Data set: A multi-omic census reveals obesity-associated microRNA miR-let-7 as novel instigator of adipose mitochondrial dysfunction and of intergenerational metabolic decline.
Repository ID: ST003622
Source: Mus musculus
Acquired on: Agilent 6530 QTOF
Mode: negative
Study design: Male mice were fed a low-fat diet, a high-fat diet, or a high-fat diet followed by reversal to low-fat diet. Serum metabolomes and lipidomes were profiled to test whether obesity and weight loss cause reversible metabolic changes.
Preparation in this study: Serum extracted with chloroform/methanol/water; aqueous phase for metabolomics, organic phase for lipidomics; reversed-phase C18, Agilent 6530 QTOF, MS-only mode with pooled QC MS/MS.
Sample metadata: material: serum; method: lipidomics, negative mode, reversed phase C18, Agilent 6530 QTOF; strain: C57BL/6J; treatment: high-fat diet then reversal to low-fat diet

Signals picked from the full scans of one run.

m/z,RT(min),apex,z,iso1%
225.147,1.01,1.1e3,-,-
533.286,1.01,1.1e3,-,-
291.157,1.01,2.8e3,-,-
638.359,1.01,1.5e3,-,-
183.005,1.01,1.4e3,-,-
159.978,1.01,1.3e3,-,-
534.288,1.01,1.2e3,-,-
222.155,1.01,1.2e3,-,-
176.057,1.01,1.1e3,-,-
217.160,1.01,1.1e3,-,-
475.216,1.02,2.8e3,-,-
309.177,1.02,2.5e3,-,-
195.082,1.02,1.7e3,-,-
645.374,1.02,1.6e3,-,-
599.355,1.02,1.5e3,-,-
447.214,1.02,1.1e3,-,-
218.933,1.03,3.2e3,-,-
564.329,1.03,2.7e3,-,-
135.030,1.03,1.7e3,-,-
239.125,1.03,1.4e3,-,-
510.308,1.03,1.3e3,-,-
267.156,1.03,1.3e3,-,-
647.352,1.03,1.2e3,1,64
449.151,1.03,1.2e3,-,-
459.253,1.03,1.1e3,-,-
665.394,1.03,1.1e3,-,-
568.330,1.04,2.7e3,1,53
557.324,1.04,1.8e3,-,-
817.204,1.04,1.4e3,-,-
253.141,1.04,1.3e3,-,-
233.151,1.04,1.2e3,-,-
1179.679,1.05,2.5e3,1,66
451.269,1.05,1.9e3,-,-
294.180,1.05,1.7e3,-,-
240.976,1.05,1.6e3,-,-
719.442,1.05,1.6e3,-,-
690.424,1.05,1.2e3,-,-
519.299,1.05,1.2e3,-,-
473.280,1.05,1.2e3,-,-
784.333,1.05,1.1e3,-,-
1227.677,1.05,1.3e3,-,-
639.365,1.05,1.3e3,-,-
824.355,1.05,1.2e3,-,-
181.009,1.06,2.5e3,-,-
185.154,1.06,2.1e3,-,-
1043.608,1.06,1.7e3,1,59
530.321,1.06,1.4e3,-,-
1617.004,1.06,1.2e3,1,88
1261.678,1.06,1.2e3,-,-
663.366,1.06,1.2e3,-,-
177.164,1.06,1.2e3,-,-
425.234,1.07,2.9e3,-,-
632.355,1.07,2.5e3,-,-
718.413,1.07,2.1e3,-,-
1169.676,1.07,1.9e3,1,70
1203.680,1.07,1.9e3,1,73
337.228,1.07,1.8e3,-,-
1641.007,1.07,1.4e3,1,79
573.338,1.07,1.4e3,-,-
774.441,1.07,1.3e3,1,51
761.336,1.07,1.2e3,-,-
129.055,1.07,1.1e3,-,-
299.257,1.08,2.0e3,-,-
1019.609,1.08,1.3e3,1,67
607.300,1.09,2.4e3,-,-
718.406,1.09,1.8e3,-,-
656.336,1.09,1.1e3,-,-
760.337,1.10,2.5e3,-,-
645.402,1.10,2.0e3,-,-
321.213,1.10,2.0e3,-,-
766.353,1.10,1.8e3,1,59
233.023,1.10,1.8e3,-,-
519.287,1.10,1.7e3,-,-
128.034,1.10,1.4e3,-,-
397.229,1.10,1.3e3,-,-
431.211,1.10,1.2e3,-,-
352.213,1.10,2.1e3,-,-
584.334,1.10,2.0e3,-,-
375.189,1.10,2.0e3,-,-
800.414,1.10,1.6e3,1,69
567.337,1.11,1.5e3,-,-
212.096,1.11,1.4e3,-,-
381.239,1.11,1.2e3,-,-
314.982,1.11,1.2e3,-,-
756.396,1.12,2.1e3,1,57
583.301,1.12,1.8e3,-,-
730.415,1.12,1.5e3,1,65
309.174,1.13,3.3e3,1,23
674.390,1.13,2.7e3,-,-
253.034,1.13,2.4e3,-,-
225.007,1.13,2.1e3,-,-
340.129,1.13,1.8e3,-,-
121.032,1.13,1.7e3,-,-
325.182,1.13,1.3e3,-,-
220.081,1.13,1.1e3,-,-
545.014,1.13,1.1e3,-,-
105.019,1.13,1.1e3,-,-
401.134,1.14,1.7e3,-,-
133.033,1.14,1.3e3,-,-
271.224,1.14,1.2e3,-,-
269.126,1.14,1.2e3,-,-
441.257,1.14,1.1e3,-,-
179.014,1.14,1.1e3,-,-
155.003,1.15,2.9e3,-,-
559.288,1.15,2.2e3,-,-
599.330,1.15,2.1e3,-,-
306.026,1.15,1.8e3,-,-
294.182,1.15,1.8e3,-,-
646.395,1.15,1.2e3,-,-
511.308,1.15,1.7e3,-,-
612.326,1.15,1.4e3,-,-
134.046,1.15,1.3e3,-,-
607.354,1.15,1.3e3,-,-
1155.676,1.15,1.1e3,-,-
306.181,1.16,2.9e3,-,-
601.375,1.16,2.5e3,-,-
217.121,1.16,2.1e3,-,-
299.253,1.16,1.7e3,-,-
387.179,1.17,2.4e3,-,-
592.312,1.17,1.1e3,-,-
663.458,1.17,1.1e3,-,-
686.379,1.18,2.3e3,-,-
631.382,1.18,2.2e3,-,-
1207.668,1.19,2.4e3,1,68
240.975,1.19,2.2e3,-,-
1627.011,1.19,1.6e3,1,84
687.392,1.19,1.3e3,-,-
1213.682,1.20,2.9e3,1,56
718.493,1.20,1.4e3,-,-
183.003,1.20,1.4e3,-,-
520.911,1.20,1.2e3,-,-
794.342,1.20,2.3e3,-,-
441.268,1.20,1.4e3,-,-
541.332,1.20,1.2e3,-,-
481.311,1.21,3.0e3,1,33
761.447,1.21,1.5e3,-,-
212.098,1.21,1.3e3,-,-
652.331,1.21,1.3e3,-,-
455.511,1.21,1.2e3,-,-
531.335,1.22,2.7e3,-,-
515.268,1.22,1.6e3,-,-
876.342,1.22,1.4e3,-,-
282.251,1.22,1.3e3,-,-
1594.016,1.23,3.3e3,1,51
292.031,1.23,3.1e3,-,-
435.251,1.23,1.9e3,-,-
1571.022,1.23,1.6e3,1,85
236.972,1.23,1.6e3,-,-
441.261,1.23,1.6e3,-,-
294.178,1.23,1.6e3,-,-
592.302,1.23,1.5e3,-,-
337.232,1.23,1.4e3,-,-
269.134,1.23,1.2e3,-,-
502.294,1.24,3.1e3,1,30
1157.696,1.24,1.8e3,1,58
283.035,1.24,1.8e3,-,-
1100.694,1.24,1.6e3,-,-
197.050,1.25,2.5e3,-,-
947.609,1.25,2.4e3,1,53
734.322,1.25,1.3e3,-,-
241.215,1.25,1.3e3,-,-
744.377,1.25,1.2e3,-,-
465.304,1.25,1.1e3,-,-
1239.697,1.25,1.1e3,-,-
616.286,1.25,1.4e3,-,-
983.010,1.25,1.4e3,-,-
317.175,1.26,2.0e3,-,-
340.127,1.26,1.5e3,-,-
171.133,1.26,1.4e3,-,-
390.281,1.26,1.3e3,-,-
389.288,1.27,2.6e3,-,-
247.170,1.27,2.5e3,-,-
375.179,1.27,1.7e3,-,-
800.364,1.27,1.6e3,-,-
397.238,1.27,1.4e3,-,-
295.227,1.28,3.0e3,1,30
319.226,1.29,2.1e3,-,-
277.185,1.29,2.1e3,-,-
387.193,1.29,2.0e3,-,-
377.228,1.29,1.8e3,-,-
249.990,1.29,1.1e3,-,-
345.243,1.29,1.1e3,-,-
224.025,1.30,2.6e3,-,-
195.084,1.30,1.9e3,-,-
717.422,1.30,1.6e3,-,-
431.222,1.30,1.5e3,-,-
236.975,1.30,1.3e3,-,-
239.065,1.30,1.3e3,-,-
422.140,1.30,1.1e3,-,-
227.200,1.31,1.8e3,-,-
365.266,1.31,1.6e3,-,-
598.371,1.31,1.4e3,-,-
512.323,1.31,1.2e3,-,-
269.088,1.32,2.1e3,-,-
526.296,1.32,2.0e3,1,46
565.180,1.32,1.4e3,-,-
294.181,1.32,1.3e3,-,-
239.122,1.32,1.1e3,-,-
820.355,1.33,2.5e3,-,-
239.059,1.33,1.5e3,-,-
363.176,1.34,2.5e3,-,-
640.378,1.34,1.7e3,-,-
212.171,1.34,1.3e3,-,-
1183.714,1.34,2.0e3,1,69
1265.713,1.34,1.4e3,1,58
610.364,1.34,1.3e3,-,-
638.335,1.34,1.3e3,-,-
826.371,1.35,2.2e3,-,-
634.335,1.35,2.1e3,-,-
558.330,1.36,1.8e3,-,-
902.356,1.36,1.8e3,-,-
219.003,1.36,1.5e3,-,-
367.230,1.37,3.0e3,1,32
569.341,1.37,2.1e3,-,-
283.034,1.37,1.6e3,-,-
673.395,1.38,2.1e3,1,62
300.008,1.38,1.9e3,-,-
558.336,1.38,1.8e3,-,-
381.252,1.38,1.5e3,-,-
335.160,1.38,1.2e3,-,-
565.190,1.38,1.2e3,-,-
483.194,1.39,2.3e3,-,-
277.183,1.39,2.1e3,-,-
395.177,1.39,1.2e3,-,-
353.225,1.39,3.0e3,-,-
499.300,1.39,2.9e3,-,-
507.325,1.39,1.4e3,-,-
477.184,1.39,1.3e3,-,-
470.297,1.40,1.4e3,-,-
283.263,1.41,2.1e3,-,-
558.345,1.41,1.2e3,-,-
560.299,1.42,2.9e3,1,36
353.218,1.43,2.8e3,1,30
340.123,1.43,1.6e3,-,-
422.134,1.43,1.5e3,-,-
225.008,1.44,2.0e3,-,-
238.996,1.44,1.2e3,-,-
454.265,1.47,2.6e3,-,-
425.270,1.47,2.4e3,-,-
199.171,1.47,1.6e3,-,-
101.003,1.48,1.7e3,-,-
631.383,1.48,1.2e3,-,-
538.998,1.49,1.7e3,-,-
650.366,1.49,1.1e3,-,-
217.122,1.49,2.4e3,-,-
536.263,1.49,2.3e3,-,-
337.228,1.49,1.2e3,-,-
227.201,1.50,2.0e3,-,-
629.366,1.51,2.6e3,-,-
353.205,1.51,1.8e3,-,-
630.373,1.52,2.3e3,-,-
253.030,1.53,1.2e3,-,-
269.088,1.53,1.2e3,-,-
291.199,1.54,1.6e3,-,-
219.003,1.54,1.6e3,-,-
389.192,1.54,2.4e3,-,-
225.306,1.54,1.6e3,-,-
511.362,1.54,1.5e3,-,-
551.030,1.54,1.3e3,-,-
387.273,1.55,2.5e3,1,27
422.145,1.55,1.3e3,-,-
397.230,1.55,1.3e3,-,-
471.194,1.55,1.2e3,-,-
292.029,1.56,1.4e3,-,-
138.020,1.58,1.6e3,-,-
436.282,1.59,1.5e3,-,-
551.034,1.59,1.2e3,-,-
321.002,1.59,1.2e3,-,-
585.343,1.61,2.5e3,1,42
132.867,1.62,1.7e3,-,-
359.000,1.62,1.2e3,-,-
325.183,1.62,1.1e3,-,-
566.380,1.63,2.1e3,-,-
311.169,1.63,1.2e3,-,-
331.189,1.63,2.6e3,1,29
171.097,1.63,1.1e3,-,-
233.028,1.64,2.9e3,-,-
556.327,1.64,1.6e3,-,-
594.375,1.65,1.3e3,-,-
255.012,1.65,1.1e3,-,-
195.081,1.66,1.3e3,-,-
379.245,1.66,1.2e3,-,-
213.186,1.67,1.9e3,-,-
277.181,1.67,1.4e3,-,-
203.030,1.67,1.2e3,-,-
541.317,1.68,1.9e3,1,46
308.191,1.68,1.6e3,-,-
585.348,1.69,1.8e3,-,-
139.002,1.69,1.1e3,-,-
291.200,1.70,1.4e3,-,-
441.254,1.70,1.3e3,-,-
584.379,1.71,1.7e3,-,-
448.179,1.72,1.1e3,-,-
130.944,1.72,1.1e3,-,-
197.963,1.73,2.1e3,-,-
376.102,1.73,1.9e3,-,-
101.002,1.73,1.9e3,-,-
337.223,1.73,1.4e3,-,-
146.974,1.73,1.3e3,-,-
358.998,1.74,1.2e3,-,-
983.012,1.74,1.2e3,-,-
423.151,1.75,2.0e3,-,-
423.270,1.75,1.6e3,-,-
195.083,1.75,1.6e3,-,-
158.938,1.76,1.8e3,-,-
422.142,1.78,1.5e3,-,-
309.176,1.78,2.8e3,-,-
687.410,1.78,1.3e3,-,-
217.122,1.80,2.3e3,-,-
155.000,1.80,1.6e3,-,-
482.157,1.80,1.2e3,-,-
355.227,1.81,2.5e3,-,-
422.138,1.81,1.7e3,-,-
482.152,1.81,1.2e3,-,-
401.136,1.82,1.8e3,-,-
417.325,1.82,1.1e3,-,-
904.371,1.83,1.8e3,-,-
302.998,1.83,1.3e3,-,-
335.035,1.83,1.8e3,-,-
300.008,1.83,1.7e3,-,-
430.157,1.83,1.3e3,-,-
155.003,1.84,2.2e3,-,-
358.295,1.85,2.8e3,1,26
357.205,1.85,2.0e3,1,25
1269.747,1.85,1.6e3,1,62
277.189,1.85,1.4e3,-,-
497.292,1.85,1.4e3,-,-
171.133,1.85,1.3e3,-,-
560.331,1.85,1.2e3,-,-
172.031,1.85,1.2e3,-,-
905.368,1.85,1.1e3,-,-
822.369,1.86,2.8e3,1,48
337.231,1.86,1.4e3,-,-
612.384,1.86,1.3e3,1,44
640.341,1.86,1.2e3,-,-
561.336,1.86,1.1e3,-,-
1187.741,1.87,2.1e3,1,78
292.032,1.87,1.9e3,-,-
253.031,1.87,1.8e3,-,-
642.394,1.87,1.7e3,-,-
910.390,1.87,1.6e3,-,-
568.359,1.87,1.6e3,-,-
463.286,1.87,1.4e3,-,-
762.356,1.87,1.3e3,1,42
741.371,1.87,2.5e3,-,-
636.348,1.87,2.3e3,1,44
181.009,1.87,1.6e3,-,-
203.029,1.87,1.3e3,-,-
383.173,1.87,1.2e3,-,-
475.210,1.88,2.9e3,-,-
747.386,1.88,2.3e3,1,37
305.215,1.88,1.7e3,-,-
121.032,1.88,1.6e3,-,-
283.033,1.88,1.5e3,-,-
291.198,1.88,1.5e3,-,-
276.207,1.88,1.1e3,-,-
340.125,1.89,2.0e3,-,-
419.255,1.89,1.2e3,-,-
844.358,1.89,1.1e3,-,-
828.386,1.90,2.8e3,1,50
333.204,1.90,2.3e3,1,30
195.086,1.90,1.6e3,-,-
447.204,1.90,1.2e3,-,-
643.387,1.91,1.8e3,-,-
373.010,1.91,1.5e3,-,-
223.137,1.91,1.4e3,-,-
101.004,1.92,1.8e3,-,-
253.034,1.92,1.6e3,-,-
375.176,1.92,1.2e3,-,-
437.289,1.92,2.0e3,1,34
556.328,1.92,1.9e3,1,38
461.291,1.92,1.4e3,-,-
708.485,1.92,1.3e3,1,55
482.152,1.92,1.3e3,-,-
225.004,1.94,3.1e3,-,-
423.146,1.95,1.4e3,-,-
299.202,1.96,2.0e3,-,-
223.141,1.96,1.2e3,-,-
388.030,1.96,1.1e3,-,-
563.317,1.97,1.2e3,-,-
155.001,1.98,1.7e3,-,-
219.005,1.98,1.5e3,-,-
203.028,1.98,1.1e3,-,-
562.313,1.99,3.1e3,-,-
292.026,1.99,1.7e3,-,-
239.201,2.00,2.4e3,-,-
500.175,2.00,1.4e3,-,-
621.002,2.01,1.7e3,-,-
305.218,2.02,1.6e3,-,-
401.133,2.03,1.8e3,-,-
421.259,2.04,1.3e3,-,-
377.089,2.04,1.1e3,-,-
101.005,2.05,1.9e3,-,-
138.020,2.05,1.5e3,-,-
155.003,2.06,1.8e3,-,-
226.981,2.06,1.1e3,-,-
421.254,2.07,1.3e3,-,-
423.143,2.07,1.9e3,-,-
337.223,2.08,1.2e3,-,-
253.137,2.08,1.1e3,-,-
